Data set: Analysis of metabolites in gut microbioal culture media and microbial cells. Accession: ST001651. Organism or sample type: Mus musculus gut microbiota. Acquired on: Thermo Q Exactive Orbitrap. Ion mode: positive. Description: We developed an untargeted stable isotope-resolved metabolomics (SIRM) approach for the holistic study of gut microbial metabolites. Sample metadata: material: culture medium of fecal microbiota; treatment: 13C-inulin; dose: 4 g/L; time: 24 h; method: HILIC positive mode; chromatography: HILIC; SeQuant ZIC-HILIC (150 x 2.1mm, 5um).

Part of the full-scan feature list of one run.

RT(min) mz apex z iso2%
8.75 241.1113 3.0e6 - -
8.75 713.0649 3.0e6 - -
8.75 155.0926 2.7e6 - -
8.75 336.0853 2.7e6 - -
8.75 137.0912 2.7e6 - -
8.75 322.1339 2.5e6 - -
8.75 342.1652 2.5e6 - -
8.75 261.0536 2.2e6 - -
8.75 264.0530 1.7e6 - -
8.75 160.0603 1.6e6 - -
8.75 265.0949 1.5e6 - -
8.75 360.1393 1.1e6 - -
8.78 187.1075 7.9e6 - -
8.78 132.0655 7.7e6 - -
8.78 184.0910 6.9e6 - -
8.78 213.1448 6.8e6 - -
8.78 152.1012 5.9e6 - -
8.78 177.0326 5.3e6 - -
8.78 143.0814 4.8e6 - -
8.78 476.2161 4.3e6 1 -
8.78 219.0967 4.3e6 - -
8.78 318.2171 4.1e6 - -
8.78 189.0864 4.1e6 - -
8.78 258.1379 3.9e6 - -
8.78 195.1343 3.2e6 - -
8.78 88.0398 3.2e6 - -
8.78 212.1052 2.8e6 - -
8.78 102.1281 2.7e6 - -
8.78 471.2868 2.4e6 - -
8.78 225.1166 2.4e6 - -
8.78 328.1622 1.9e6 - -
8.78 269.9916 1.8e6 - -
8.78 418.1924 1.7e6 - -
8.78 270.0563 1.7e6 - -
8.78 323.1363 1.6e6 - -
8.78 247.0744 1.6e6 - -
8.78 717.0584 1.6e6 - -
8.78 378.1496 1.5e6 - -
8.78 497.0585 1.5e6 - -
8.78 220.0924 1.3e6 - -
8.78 241.0816 1.3e6 - -
8.78 323.0694 1.3e6 - -
8.78 265.0848 1.2e6 - -
8.80 149.0459 7.8e6 - -
8.80 124.0790 6.4e6 - -
8.80 258.1078 6.3e6 - -
8.80 472.2880 5.3e6 - -
8.80 366.0961 5.3e6 - -
8.80 239.0425 5.0e6 - -
8.80 132.0768 4.9e6 - -
8.80 132.0114 4.6e6 - -
8.80 227.1240 4.5e6 - -
8.80 175.1000 4.1e6 - -
8.80 241.0306 4.1e6 - -
8.80 225.0866 3.7e6 - -
8.80 220.0548 3.7e6 - -
8.80 237.0359 3.7e6 - -
8.80 248.2148 3.6e6 - -
8.80 194.0480 3.3e6 - -
8.80 216.0864 3.2e6 - -
8.80 174.0582 3.2e6 - -
8.80 122.0714 3.1e6 - -
8.80 218.0479 2.8e6 - -
8.80 312.1582 2.8e6 - -
8.80 192.0596 2.7e6 - -
8.80 122.0271 2.7e6 - -
8.80 270.1648 2.7e6 - -
8.80 314.1745 2.7e6 - -
8.80 174.0967 2.6e6 - -
8.80 176.0374 2.5e6 - -
8.80 244.1394 2.4e6 - -
8.80 196.0095 2.1e6 - -
8.80 256.1223 2.0e6 - -
8.80 399.1976 1.8e6 - -
8.80 446.0528 1.7e6 - -
8.80 311.0358 1.7e6 - -
8.80 291.0639 1.7e6 - -
8.80 231.0430 1.7e6 - -
8.80 166.0608 1.6e6 - -
8.80 298.1023 1.5e6 - -
8.80 282.0637 1.5e6 - -
8.80 214.0708 1.4e6 - -
8.80 186.0759 1.3e6 - -
8.80 375.2229 1.3e6 - -
8.80 135.1141 1.2e6 - -
8.80 137.0822 1.2e6 - -
8.80 460.2024 1.1e6 - -
8.80 153.9989 9.6e5 - -
8.82 106.0501 6.2e6 - -
8.82 208.0813 6.1e6 - -
8.82 232.0270 6.0e6 - -
8.82 253.0814 5.6e6 - -
8.82 298.0513 3.7e6 - -
8.82 191.1023 2.9e6 - -
8.82 275.1528 2.5e6 - -
8.82 215.1050 2.5e6 - -
8.82 240.0267 2.3e6 - -
8.82 354.1785 2.2e6 - -
8.82 338.0471 2.1e6 - -
8.82 150.0855 2.1e6 - -
8.82 167.0926 2.0e6 - -
8.82 246.2081 1.9e6 - -
8.82 266.0689 1.7e6 - -
8.82 288.1182 1.7e6 - -
8.82 198.0758 1.6e6 - -
8.82 314.1089 1.4e6 - -
8.82 120.0557 1.3e6 - -
8.82 327.1290 1.3e6 - -
8.82 158.1538 1.3e6 - -
8.82 158.0269 1.2e6 - -
8.82 271.0922 1.2e6 - -
8.82 372.1094 1.1e6 - -
8.82 286.0318 1.0e6 - -
8.85 240.0975 8.2e6 - -
8.85 252.1073 7.4e6 - -
8.85 373.2102 7.4e6 - -
8.85 242.1234 6.9e6 - -
8.85 234.0969 6.7e6 - -
8.85 204.0322 6.4e6 - -
8.85 283.1409 6.2e6 - -
8.85 235.1200 6.2e6 - -
8.85 282.1175 4.9e6 - -
8.85 226.0817 4.9e6 - -
8.85 135.0667 4.6e6 - -
8.85 317.1463 4.2e6 - -
8.85 152.0931 3.9e6 - -
8.85 198.1259 3.8e6 - -
8.85 80.0407 3.6e6 - -
8.85 228.0974 3.4e6 - -
8.85 249.1073 3.2e6 - -
8.85 209.0916 3.1e6 - -
8.85 300.1480 3.0e6 - -
8.85 238.2127 2.8e6 - -
8.85 267.1180 2.8e6 - -
8.85 372.2066 2.6e6 - -
8.85 237.2095 2.5e6 - -
8.85 265.0757 2.4e6 - -
8.85 285.1287 2.4e6 - -
8.85 173.0378 2.4e6 - -
8.85 142.0867 2.3e6 - -
8.85 133.0317 2.2e6 - -
8.85 199.0711 2.1e6 - -
8.85 304.1587 2.0e6 - -
8.85 239.2158 2.0e6 - -
8.85 227.1322 2.0e6 - -
8.85 709.0704 1.7e6 - -
8.85 271.1408 1.6e6 - -
8.85 171.0849 1.6e6 - -
8.85 217.0901 1.5e6 - -
8.85 346.1603 1.4e6 - -
8.85 255.0970 1.4e6 - -
8.85 212.1052 1.4e6 - -
8.85 255.1812 1.3e6 - -
8.87 232.1111 7.6e6 - -
8.87 321.1626 7.6e6 - -
8.87 177.1780 7.0e6 - -
8.87 92.0621 5.8e6 - -
8.87 493.1949 5.7e6 - -
8.87 178.1814 4.2e6 - -
8.87 233.1129 3.9e6 - -
8.87 161.0918 3.9e6 - -
8.87 257.1880 3.2e6 - -
8.87 273.1570 2.9e6 - -
8.87 119.0719 2.7e6 - -
8.87 246.1186 2.6e6 - -
8.87 262.1217 2.2e6 - -
8.87 236.1040 2.1e6 - -
8.87 224.1126 2.0e6 - -
8.87 255.1461 1.6e6 - -
8.87 180.0765 1.4e6 - -
8.87 247.0921 1.4e6 - -
8.87 144.0654 1.4e6 - -
8.87 123.0756 1.3e6 - -
8.87 241.1196 1.3e6 - -
8.87 165.0963 1.2e6 - -
8.87 159.1489 1.0e6 - -
8.90 248.1600 7.0e6 - -
8.90 120.0115 5.3e6 - -
8.90 227.0192 4.9e6 - -
8.90 156.1382 4.2e6 - -
8.90 144.0387 3.9e6 - -
8.90 548.2367 3.8e6 1 -
8.90 102.0553 3.4e6 - -
8.90 347.1552 3.0e6 - -
8.90 74.0607 2.3e6 - -
8.90 176.1747 2.3e6 - -
8.90 212.1178 2.3e6 - -
8.90 212.0569 2.3e6 - -
8.90 102.9852 2.2e6 - -
8.90 191.0474 2.2e6 - -
8.90 217.0817 2.1e6 - -
8.90 373.1709 2.0e6 - -
8.90 188.0372 1.7e6 - -
8.90 306.0745 1.7e6 - -
8.90 66.7438 1.7e6 - -
8.90 142.0319 1.5e6 - -
8.90 236.0678 1.5e6 - -
8.90 248.0694 1.4e6 - -
8.90 284.0247 1.2e6 - -
8.90 256.0304 9.6e5 - -
